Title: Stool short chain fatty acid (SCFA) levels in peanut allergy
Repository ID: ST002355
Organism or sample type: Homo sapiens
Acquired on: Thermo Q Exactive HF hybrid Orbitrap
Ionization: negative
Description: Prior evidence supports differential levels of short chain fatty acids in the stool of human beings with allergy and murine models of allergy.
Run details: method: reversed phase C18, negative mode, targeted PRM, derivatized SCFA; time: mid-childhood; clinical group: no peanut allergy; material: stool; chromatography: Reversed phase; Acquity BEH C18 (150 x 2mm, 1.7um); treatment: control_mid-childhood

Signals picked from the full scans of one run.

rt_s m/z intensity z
354 288.0756 4.0e3 -
355 351.0947 8.8e3 -
355 284.9246 4.3e3 -
355 294.9852 4.2e3 -
355 221.8001 4.1e3 -
355 366.0917 1.1e4 -
355 180.9292 6.3e3 -
355 185.0060 4.4e3 -
355 287.9124 4.3e3 -
355 187.9411 7.0e3 -
355 174.9960 7.0e3 -
355 402.8988 4.6e3 -
355 333.9293 4.0e3 -
355 388.8913 5.9e3 -
355 356.8878 3.8e3 -
356 469.1188 5.9e3 -
356 216.0126 4.2e3 -
356 310.1046 5.2e3 -
356 367.9065 4.9e3 -
356 259.0281 6.0e3 -
356 401.1314 1.9e4 -
356 205.8391 1.4e4 -
356 166.9258 8.9e3 -
356 340.8861 4.8e3 -
356 390.9014 4.7e3 -
356 159.8858 4.3e3 -
356 268.9070 4.1e3 -
356 385.9389 4.1e3 -
356 276.9221 3.9e3 -
357 207.8362 1.3e4 -
357 217.8651 1.1e4 -
357 355.1261 6.7e3 -
357 172.9363 4.9e3 -
357 227.9814 4.0e3 -
357 164.9282 7.6e3 -
357 294.0925 4.9e3 -
358 229.1078 4.4e3 -
358 293.0893 6.9e3 -
358 302.0453 4.8e3 -
358 174.0012 4.6e3 -
358 408.0854 3.8e3 -
358 250.0468 2.3e4 -
358 200.9969 1.4e4 -
358 416.2417 6.4e3 -
358 340.0977 4.0e3 -
358 245.1028 4.0e3 -
359 189.1317 2.5e4 -
359 337.0791 2.1e4 -
359 291.0735 2.1e4 -
359 268.0575 1.5e4 -
359 223.9017 7.9e3 -
359 354.0692 5.8e3 -
359 296.0523 5.7e3 -
359 314.8507 5.5e3 -
359 192.8897 4.6e3 -
359 364.0400 4.3e3 -
359 433.8366 4.2e3 -
359 257.1198 4.2e3 -
359 405.0664 1.4e4 -
359 221.1041 9.3e3 -
359 295.8816 5.0e3 -
359 157.0860 4.2e3 -
359 208.9604 3.9e3 -
359 298.8873 3.8e3 -
359 391.0872 8.5e3 -
359 304.9175 6.9e3 -
359 247.1377 5.4e3 -
360 235.9912 9.1e3 -
360 420.8596 5.2e3 -
360 323.0998 4.5e3 -
360 392.8464 4.5e3 -
360 217.1077 4.0e3 -
360 187.0604 3.8e3 -
360 274.9602 4.3e3 -
360 438.8739 4.0e3 -
360 235.8629 8.9e3 -
360 174.9151 6.5e3 -
360 261.8923 4.4e3 -
360 285.9268 4.0e3 -
361 157.8715 8.6e3 -
361 293.1256 7.2e3 -
361 321.9115 3.8e3 -
361 286.9697 3.9e3 -
361 180.9228 5.3e3 -
361 239.0534 4.5e3 -
361 327.8593 4.4e3 -
362 360.1315 1.6e4 -
362 493.2684 1.0e4 -
362 417.9641 9.3e3 -
362 219.9228 7.3e3 -
362 180.9302 7.0e3 -
362 282.0732 4.6e3 -
362 336.8907 4.2e3 -
362 190.9039 4.1e3 -
363 265.1306 2.8e4 -
363 419.9616 8.1e3 -
363 324.9425 6.5e3 -
363 323.0658 5.9e3 -
363 427.2337 5.1e3 -
363 255.8816 4.4e3 -
